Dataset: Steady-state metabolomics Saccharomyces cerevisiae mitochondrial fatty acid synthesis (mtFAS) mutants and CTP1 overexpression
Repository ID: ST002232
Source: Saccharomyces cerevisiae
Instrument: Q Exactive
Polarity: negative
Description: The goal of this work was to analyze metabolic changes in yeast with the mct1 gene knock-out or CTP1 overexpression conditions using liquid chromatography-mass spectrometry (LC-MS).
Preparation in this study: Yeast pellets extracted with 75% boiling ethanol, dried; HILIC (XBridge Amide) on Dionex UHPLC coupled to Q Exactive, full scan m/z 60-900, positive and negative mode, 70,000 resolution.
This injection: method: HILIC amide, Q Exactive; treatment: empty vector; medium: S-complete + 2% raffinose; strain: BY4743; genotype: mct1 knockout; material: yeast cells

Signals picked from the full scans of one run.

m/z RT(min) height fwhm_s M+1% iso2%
82.041 3.81 4.8e6 2 - -
82.030 3.84 5.0e6 2 - -
102.010 3.84 2.4e6 1 - -
124.015 3.84 2.3e6 1 - -
97.005 3.84 2.3e6 1 - -
129.034 3.84 1.8e6 1 - -
122.056 3.84 1.6e6 3 - -
155.037 3.84 7.6e6 1 - -
120.021 3.84 7.0e6 1 - -
147.031 3.84 6.8e6 1 - -
141.021 3.84 4.8e6 1 - -
117.021 3.84 4.8e6 1 - -
108.021 3.84 4.6e6 1 - -
121.028 3.84 3.3e6 1 - -
144.044 3.84 2.9e6 1 - -
118.005 3.84 2.8e6 1 - -
145.016 3.84 1.9e6 3 - -
103.018 3.84 1.6e6 3 - -
120.061 3.84 1.6e6 2 - -
92.051 3.85 2.7e6 12 - -
152.036 3.86 1.8e6 13 - -
82.041 3.86 5.4e6 4 - -
121.056 3.87 1.5e6 1 - -
130.029 3.87 1.4e6 9 - -
136.892 3.88 6.2e6 1 - -
82.041 3.90 6.5e6 2 - -
82.030 3.90 4.6e6 2 - -
81.046 3.90 3.0e6 11 - -
197.058 3.90 2.2e6 3 - -
151.063 3.90 1.8e6 8 - -
250.085 3.90 1.8e6 8 - -
94.005 3.90 1.6e6 2 - -
183.031 3.90 1.3e6 9 - -
90.013 3.93 1.6e6 8 - -
170.047 3.95 7.1e6 5 - -
82.030 3.95 5.7e6 3 - -
229.084 3.95 3.7e6 4 - -
148.063 3.95 3.2e6 29 - -
84.029 3.95 3.1e6 2 - -
118.005 3.95 2.7e6 7 - -
